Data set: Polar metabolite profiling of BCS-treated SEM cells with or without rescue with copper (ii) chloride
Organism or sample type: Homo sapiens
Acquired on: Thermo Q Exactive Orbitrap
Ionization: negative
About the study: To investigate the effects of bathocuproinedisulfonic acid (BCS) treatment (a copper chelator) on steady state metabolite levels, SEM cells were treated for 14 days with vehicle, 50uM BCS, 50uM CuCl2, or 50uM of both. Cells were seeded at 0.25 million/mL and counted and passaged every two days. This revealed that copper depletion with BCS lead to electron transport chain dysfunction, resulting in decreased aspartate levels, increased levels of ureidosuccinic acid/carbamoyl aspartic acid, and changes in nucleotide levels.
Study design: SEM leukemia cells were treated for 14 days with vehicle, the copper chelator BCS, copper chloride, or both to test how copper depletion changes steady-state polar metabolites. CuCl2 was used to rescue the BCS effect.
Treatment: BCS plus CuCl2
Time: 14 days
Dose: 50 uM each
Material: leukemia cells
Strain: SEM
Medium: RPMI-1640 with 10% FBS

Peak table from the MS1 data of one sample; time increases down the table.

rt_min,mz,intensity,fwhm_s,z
8.55,337.022,1.1e5,11,-
8.55,213.186,9.8e4,12,-
8.55,114.056,9.5e4,6,-
8.57,346.992,4.3e5,5,1
8.57,393.086,9.5e4,6,-
8.58,237.062,2.0e6,14,1
8.58,336.063,8.6e5,7,-
8.58,353.054,7.8e5,14,-
8.58,381.085,7.1e5,6,1
8.58,256.236,2.8e5,506,-
8.58,158.127,1.5e5,14,-
8.58,281.051,1.3e5,7,-
8.58,180.989,1.3e5,15,-
8.58,159.066,1.3e5,20,-
8.58,366.056,1.3e5,6,-
8.58,373.099,1.2e5,6,-
8.58,153.019,1.2e5,12,-
8.58,169.098,1.1e5,11,-
8.58,346.072,1.1e5,4,-
8.58,161.036,1.1e5,12,-
8.58,345.996,1.1e5,6,-
8.58,183.000,1.1e5,14,-
8.58,453.106,9.8e4,4,-
8.60,411.095,5.3e5,9,1
8.60,286.003,2.3e5,9,-
8.60,269.014,1.4e6,28,1
8.60,308.067,1.1e6,6,-
8.60,268.018,3.1e5,28,-
8.60,157.087,2.5e5,24,-
8.60,367.069,2.4e5,15,-
8.60,351.055,2.2e5,7,-
8.60,352.057,2.1e5,9,-
8.60,177.041,1.8e5,9,-
8.60,211.001,1.7e5,6,-
8.60,380.089,1.5e5,10,-
8.60,443.048,1.2e5,9,-
8.62,308.099,9.7e5,10,-
8.63,368.089,7.6e5,10,-
8.63,329.073,4.5e5,9,-
8.63,361.056,2.6e5,15,-
